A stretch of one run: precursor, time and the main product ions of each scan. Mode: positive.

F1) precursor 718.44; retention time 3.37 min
577.44|100;
576.49|64;
575.45|50;
700.17|9;
688.35|8;
657.03|8;
571.26|7;
701.13|7;
547.11|6;
698.74|6;
687.30|6;
702.27|6;
658.03|6;
519.12|5;
563.33|5;
699.35|4;
673.10|4;
546.03|3;
703.29|3

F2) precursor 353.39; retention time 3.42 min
272.03|100;
343.95|32;
262.98|23;
336.15|20;
335.04|15;
272.95|14;
323.07|11;
334.16|9;
344.89|8;
337.33|8;
323.97|8;
322.39|7;
310.09|5;
331.54|5;
343.10|5;
325.01|4;
309.07|4;
308.12|4;
338.24|4;
330.69|3;
280.88|3;
264.13|3;
292.97|3

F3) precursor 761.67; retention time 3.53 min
602.85|100;
700.77|51;
742.20|37;
604.05|34;
478.26|32;
742.95|29;
731.28|29;
743.46|24;
604.98|22;
662.87|21;
717.34|21;
744.07|19;
722.85|19;
640.91|17;
724.99|16;
701.50|16;
729.88|15;
483.08|15;
718.39|14;
730.55|14;
603.40|13;
745.38|13;
669.94|13;
679.36|12;
723.71|12;
687.16|11;
589.70|10;
715.17|10;
712.72|10;
740.98|9;
670.91|9;
738.57|9;
702.19|9;
506.30|9;
740.20|9;
732.26|9

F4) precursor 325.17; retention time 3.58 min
171.91|100;
127.86|84;
308.20|73;
281.02|46;
223.94|38;
307.02|35;
294.81|26;
306.04|23;
295.90|19;
264.93|18;
303.08|17;
189.99|16;
309.25|16;
293.92|16;
316.78|16;
205.89|15;
282.09|15;
297.10|15;
145.94|14;
315.04|14;
162.93|13;
315.57|13;
316.12|13;
288.84|13;
279.02|12;
280.03|12;
270.86|11;
283.01|10;
304.02|10;
310.34|10;
298.06|9;
144.97|9;
99.89|9;
111.95|8;
162.01|8;
173.01|8

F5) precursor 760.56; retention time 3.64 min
602.83|100;
722.87|29;
741.17|29;
742.17|25;
662.68|23;
729.66|16;
699.05|15;
604.10|14;
700.12|13;
483.10|12;
743.35|11;
542.71|10;
603.39|10;
678.23|9;
717.31|9;
728.82|8;
588.15|8;
716.33|8;
669.08|8;
478.34|8;
597.05|7;
724.11|7;
679.04|7;
737.18|7;
750.41|7;
737.99|6;
715.33|6;
589.16|5;
744.27|5;
701.31|5;
744.84|5;
745.50|5;
640.11|5;
723.40|5;
714.08|4;
417.12|4

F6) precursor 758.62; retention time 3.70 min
714.24|100;
739.38|94;
698.15|84;
677.20|80;
740.32|76;
596.23|65;
727.28|44;
668.14|41;
697.07|29;
741.38|28;
715.31|28;
713.07|27;
728.15|25;
677.73|24;
515.16|21;
587.22|21;
683.40|18;
735.54|16;
698.98|15;
668.80|14;
616.42|14;
638.09|14;
676.32|13;
743.07|12;
637.16|12;
700.21|12;
712.06|11;
506.20|11;
736.88|11;
434.30|11;
685.21|11;
586.12|10;
530.14|10;
721.87|10;
729.33|10;
595.19|10

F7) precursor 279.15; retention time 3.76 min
260.95|100;
218.94|75;
260.05|74;
250.94|51;
269.82|40;
262.01|38;
234.00|33;
236.97|32;
176.83|31;
249.92|31;
251.89|28;
269.01|28;
233.06|26;
200.85|26;
249.05|23;
235.01|18;
263.13|17;
236.03|16;
257.91|14;
247.98|13;
220.93|13;
263.99|13;
264.83|11;
97.90|11;
270.80|11;
257.12|11;
242.92|11;
218.04|11;
202.95|11;
230.93|10;
255.00|10;
252.92|10;
248.53|9;
206.97|9;
135.96|8;
232.07|8

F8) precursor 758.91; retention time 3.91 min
698.21|100;
714.22|87;
602.86|73;
739.55|68;
740.28|66;
677.19|65;
728.07|57;
741.23|50;
596.20|49;
668.09|47;
697.43|43;
677.98|37;
715.33|37;
699.25|28;
727.41|28;
638.03|26;
587.20|25;
713.09|24;
729.09|23;
721.88|22;
506.36|22;
668.95|21;
722.98|20;
515.17|19;
676.47|18;
712.18|17;
597.10|16;
735.80|15;
586.49|13;
701.27|13;
742.44|13;
483.09|13;
611.24|12;
645.25|12;
709.07|12;
737.18|12

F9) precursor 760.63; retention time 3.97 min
602.93|100;
741.25|24;
722.90|24;
742.22|23;
604.11|19;
699.05|17;
662.58|17;
699.98|13;
729.08|13;
730.02|13;
597.10|10;
723.94|10;
478.30|9;
669.08|9;
743.27|9;
714.96|8;
678.08|8;
588.30|8;
483.06|7;
717.39|7;
716.35|6;
678.98|6;
701.08|6;
744.17|5;
542.75|5;
714.12|5;
670.18|5;
561.19|5;
639.06|4;
750.20|4;
687.00|4;
646.05|4;
663.91|4;
484.10|4;
663.15|3;
506.34|3

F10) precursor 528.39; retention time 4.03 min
365.07|100;
347.10|93;
467.12|54;
509.12|20;
366.11|14;
348.04|13;
468.10|12;
357.13|8;
381.21|7;
510.14|6;
498.06|4;
305.03|3;
367.11|3

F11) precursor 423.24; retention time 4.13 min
362.92|100;
405.04|43;
344.93|36;
380.46|25;
392.99|23;
332.86|21;
260.93|17;
404.10|12;
302.91|12;
406.04|12;
363.91|11;
365.02|11;
393.89|10;
413.94|10;
320.85|9;
290.88|8;
414.89|8;
342.06|7;
381.03|7;
378.04|7;
379.04|6;
272.98|5;
407.15|5;
278.72|5;
392.03|5;
312.02|5;
362.01|5;
401.03|5;
413.13|4;
409.07|4;
387.07|4;
242.98|4;
346.01|4;
327.02|4;
402.07|4;
377.03|4

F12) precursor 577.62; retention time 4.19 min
265.19|100;
321.23|41;
559.19|37;
266.19|33;
560.12|29;
503.47|26;
502.45|25;
516.96|25;
558.23|25;
237.10|24;
239.10|23;
546.48|23;
247.16|21;
547.60|21;
238.22|19;
322.27|18;
517.89|17;
567.36|16;
568.21|15;
547.08|15;
555.59|13;
557.36|12;
548.12|10;
504.47|10;
562.11|10;
534.25|9;
540.83|9;
568.94|9;
533.17|9;
554.56|8;
248.28|8;
563.07|8;
561.18|8;
495.76|8;
520.13|8;
521.14|8

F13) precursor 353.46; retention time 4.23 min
272.08|100;
344.10|32;
262.99|25;
336.11|21;
334.96|20;
272.78|17;
323.05|17;
343.42|11;
323.88|11;
331.97|9;
338.84|8;
344.69|7;
337.20|7;
345.31|6;
263.85|6;
333.85|5;
322.47|5;
309.12|5;
330.92|4;
280.98|4;
324.94|4;
310.10|4;
326.94|4;
308.20|4;
313.74|3;
338.03|3

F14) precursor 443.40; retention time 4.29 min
362.07|100;
353.06|44;
434.14|43;
413.02|40;
272.07|39;
362.78|26;
425.12|18;
426.10|15;
382.97|15;
399.12|15;
413.90|15;
424.06|14;
353.70|10;
320.96|8;
435.05|8;
383.89|8;
427.31|8;
412.04|6;
433.16|6;
400.16|6;
398.06|5;
382.02|5;
272.63|5;
428.42|5;
280.99|4;
420.85|4;
344.14|4;
422.94|4;
331.96|4;
361.07|3;
422.20|3;
281.98|3;
406.90|3

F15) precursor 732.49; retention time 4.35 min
591.45|100;
590.43|55;
713.98|33;
671.06|29;
713.02|21;
672.07|20;
701.19|15;
715.14|14;
561.21|13;
702.29|11;
569.23|10;
611.13|9;
673.20|8;
688.27|8;
708.91|7;
687.03|7;
612.23|7;
642.03|6;
560.22|6;
716.18|6;
651.22|6;
576.52|5;
641.05|5;
695.95|4;
589.50|4;
695.10|4;
618.24|4;
707.10|4;
711.40|4;
685.99|4;
689.25|3;
700.23|3;
692.72|3;
601.18|3;
697.06|3

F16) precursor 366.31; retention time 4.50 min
202.96|100;
305.03|72;
347.06|49;
184.89|28;
348.04|9;
306.02|8;
203.94|8;
335.11|7;
274.97|4

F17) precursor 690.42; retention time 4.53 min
527.11|100;
509.13|66;
629.14|63;
549.40|33;
528.08|25;
630.19|19;
347.09|19;
365.09|19;
671.07|17;
519.10|15;
510.12|14;
543.19|12;
672.12|11;
536.63|7;
658.82|7;
673.18|7;
529.11|6;
631.18|5;
548.41|5;
646.05|5;
674.94|5;
674.00|5;
660.21|5;
599.09|5;
520.03|4;
569.20|4;
675.96|4;
544.21|4;
390.87|4;
645.02|3;
467.14|3;
679.82|3;
539.96|3;
570.10|3;
624.18|3

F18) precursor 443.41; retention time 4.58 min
362.15|100;
353.08|39;
413.06|35;
434.16|30;
272.03|28;
425.12|21;
382.98|16;
424.12|16;
399.15|13;
426.16|13;
414.01|12;
362.98|12;
434.92|10;
398.05|9;
400.31|9;
412.12|7;
382.10|7;
427.18|7;
433.65|7;
433.09|6;
272.71|6;
422.05|6;
384.02|6;
353.78|5;
321.00|5;
370.14|5;
416.13|5;
281.06|5;
428.06|4;
429.29|4;
344.19|4;
421.01|4;
423.10|4;
407.16|4;
361.10|3;
415.16|3

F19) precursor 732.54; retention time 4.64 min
561.11|100;
543.32|29;
714.13|20;
713.13|19;
353.10|18;
562.23|14;
585.31|13;
397.10|13;
590.43|11;
688.39|10;
560.13|8;
351.13|6;
433.08|6;
373.11|6;
715.26|5;
586.20|5;
544.26|4;
687.18|4;
354.23|4;
642.24|4;
569.28|3;
584.24|3

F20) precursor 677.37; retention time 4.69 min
611.84|100;
297.05|68;
298.04|50;
612.43|47;
667.39|34;
299.02|21;
531.02|18;
613.07|18;
667.97|14;
532.05|11;
530.06|9;
576.06|7;
632.03|7;
416.87|6;
659.20|6;
417.87|6;
660.17|6;
418.91|5;
668.47|5;
658.15|4;
633.06|4;
415.83|4;
300.19|3;
577.15|3

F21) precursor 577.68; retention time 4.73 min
289.13|100;
265.18|100;
288.17|87;
560.11|76;
559.08|67;
321.24|48;
379.23|45;
503.51|36;
543.20|35;
266.27|34;
237.21|31;
492.73|30;
300.22|29;
247.23|28;
422.02|27;
502.45|26;
239.08|25;
238.27|22;
407.22|22;
558.21|21;
322.31|21;
533.11|20;
432.96|16;
290.21|16;
301.26|12;
534.14|11;
380.25|11;
517.02|10;
541.10|10;
494.03|10;
542.04|9;
302.25|9;
415.13|9;
406.10|8;
561.09|8;
248.24|8

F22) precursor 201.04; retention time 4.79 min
158.93|100;
185.90|83;
173.95|54;
184.95|54;
159.91|51;
183.95|48;
182.89|48;
171.94|38;
157.92|38;
181.94|33;
145.93|26;
131.84|22;
172.92|21;
144.00|13;
170.95|9;
186.90|9;
156.00|8;
149.87|7;
153.98|7;
144.92|6;
128.99|6;
161.96|6;
142.93|5;
175.98|5;
155.03|4;
153.06|4;
168.97|3;
156.96|3;
140.97|3;
168.00|3

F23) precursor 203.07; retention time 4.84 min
173.93|100;
159.88|82;
183.95|81;
184.90|67;
145.89|56;
174.90|53;
186.93|41;
157.94|30;
185.90|27;
131.90|24;
160.92|23;
158.92|21;
133.92|21;
175.99|16;
105.82|15;
161.91|12;
156.00|11;
146.98|10;
188.07|10;
173.01|9;
151.90|9;
156.92|8;
142.96|8;
144.93|6;
193.87|6;
163.89|6;
128.99|5;
171.00|5;
69.91|5;
119.95|5;
132.96|4;
171.95|3

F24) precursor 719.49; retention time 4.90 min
577.43|100;
578.43|33;
576.43|22;
571.21|7;
572.28|7;
563.49|6;
519.09|5;
702.00|4;
701.16|3;
564.56|3;
573.18|3;
520.12|3

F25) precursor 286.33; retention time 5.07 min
173.97|100;
161.95|99;
268.10|83;
159.94|77;
187.97|68;
145.91|59;
171.96|53;
158.97|47;
201.96|46;
198.01|41;
185.94|37;
183.93|33;
174.96|32;
269.91|30;
269.03|29;
131.88|26;
226.04|23;
185.05|17;
212.04|17;
173.02|17;
175.97|16;
216.07|16;
240.08|14;
258.10|13;
158.04|13;
230.07|13;
189.05|12;
198.97|12;
199.95|12;
267.08|10;
201.06|10;
109.05|9;
244.15|9;
161.00|8;
144.02|8;
256.98|8

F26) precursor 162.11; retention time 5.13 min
143.90|100;
132.88|53;
83.87|24;
119.84|22;
144.83|17;
161.93|16;
133.98|13;
125.94|10;
129.91|7;
118.89|7;
142.95|7;
134.95|6;
104.90|6;
120.96|5;
128.97|5;
131.95|4;
145.95|4;
115.92|4

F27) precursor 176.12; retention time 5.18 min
146.90|100;
157.90|53;
145.90|19;
147.90|13;
132.89|11;
159.85|8;
158.93|8;
175.93|5

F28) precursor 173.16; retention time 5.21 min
145.91|100;
154.74|31;
144.92|10;
143.93|10;
98.75|4;
131.96|4;
155.92|3

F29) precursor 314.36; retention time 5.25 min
296.17|100;
297.14|33;
161.93|30;
173.94|28;
171.95|21;
145.91|13;
216.07|12;
187.98|12;
198.01|12;
160.05|12;
286.17|8;
257.13|8;
230.13|7;
159.05|7;
202.07|7;
285.04|7;
184.03|6;
175.02|5;
186.06|5;
131.87|5;
184.92|5;
268.11|5;
239.11|5;
287.17|4;
298.22|4;
200.10|4;
108.98|4;
272.11|4;
295.14|4;
244.05|4;
95.01|4;
258.26|4;
163.03|4;
172.96|4;
226.10|3;
305.35|3

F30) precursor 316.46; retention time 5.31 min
299.13|100;
298.16|82;
161.92|69;
158.93|31;
297.18|26;
245.07|17;
171.93|17;
300.20|12;
174.91|10;
163.02|9;
307.52|8;
143.98|8;
173.07|7;
159.94|7;
306.93|6;
287.12|6;
308.06|6;
227.13|5;
146.93|5;
273.03|5;
288.96|5;
288.14|4;
306.38|4;
286.12|4;
187.04|4;
174.07|4;
186.08|4;
271.10|3;
274.95|3;
316.81|3;
257.04|3;
301.97|3;
228.15|3

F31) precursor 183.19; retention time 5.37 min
85.83|100;
124.82|18;
59.81|13

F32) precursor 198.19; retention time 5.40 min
182.94|100;
169.94|47;
183.97|33;
179.90|31;
180.87|23;
170.93|18;
168.96|17;
178.95|12;
158.03|11;
150.99|8;
181.98|8;
154.03|7;
154.98|6;
136.90|6;
153.01|6;
142.95|5;
114.96|5;
85.84|5;
156.95|5;
129.01|4;
167.00|4;
176.02|4;
130.89|4;
135.05|4;
140.96|3;
168.04|3

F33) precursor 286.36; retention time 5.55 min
161.91|100;
173.93|96;
159.93|80;
268.09|79;
171.96|60;
158.96|45;
187.99|45;
145.92|40;
197.96|37;
183.95|31;
185.96|28;
201.98|27;
173.00|27;
269.07|26;
131.89|25;
226.07|22;
174.94|20;
184.96|18;
216.00|16;
258.09|15;
212.00|13;
199.01|13;
269.99|12;
108.91|12;
200.00|12;
240.11|10;
162.90|10;
230.01|10;
160.94|9;
143.88|9;
157.95|8;
211.03|8;
182.95|8;
175.95|7;
188.99|7;
200.94|7

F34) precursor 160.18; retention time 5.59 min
129.89|100;
130.91|82;
131.88|65;
132.89|35;
91.81|20;
141.89|7;
117.98|6;
104.99|5;
67.84|4;
119.94|4

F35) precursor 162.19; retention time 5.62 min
143.89|100;
132.86|42;
119.86|33;
161.91|28;
133.90|14;
144.88|13;
104.89|5;
120.86|5;
131.88|3;
83.75|3;
134.89|3

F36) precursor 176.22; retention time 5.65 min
157.93|100;
146.92|64;
159.86|16;
158.93|14;
145.92|11;
147.90|10;
175.94|9;
132.91|6

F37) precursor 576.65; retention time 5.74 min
288.15|100;
289.14|33;
265.17|24;
237.12|19;
321.20|15;
558.16|10;
501.40|10;
379.16|9;
559.17|8;
557.19|6;
300.27|6;
247.19|5;
502.49|5;
316.28|4;
293.29|4;
219.17|4;
546.08|3;
266.19|3;
503.47|3

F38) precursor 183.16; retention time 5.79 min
85.81|100;
155.91|86;
154.93|26;
153.88|24;
124.81|24;
59.75|13;
128.92|12;
165.90|10;
164.89|6;
70.85|3

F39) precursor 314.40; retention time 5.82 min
296.17|100;
161.94|38;
173.98|31;
171.96|27;
297.15|25;
159.97|13;
215.99|13;
198.01|12;
145.89|10;
158.94|9;
183.97|9;
230.06|9;
187.96|8;
201.97|7;
131.88|6;
212.03|6;
185.98|6;
286.13|5;
172.98|5;
174.94|5;
199.97|5;
214.04|4;
184.97|4;
162.95|4;
199.04|4;
226.06|3;
244.16|3

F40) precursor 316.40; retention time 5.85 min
161.94|100;
298.16|97;
158.96|43;
297.17|37;
299.17|27;
171.96|25;
162.93|15;
143.92|11;
159.94|11;
174.93|10;
172.95|9;
173.94|6;
185.97|5;
199.04|3;
245.16|3;
217.03|3;
200.02|3;
119.84|3;
147.07|3

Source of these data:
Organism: Pseudomonas aeruginosa
Instrument: LTQ FT
Method: flow-probe liquid microjunction sampling, LTQ FT, MS1
Material: microbial culture
Project: 40 Microbial Strains Worldwide Real-Time Metabolomics Using Flow-Probe Raw Thermo Files
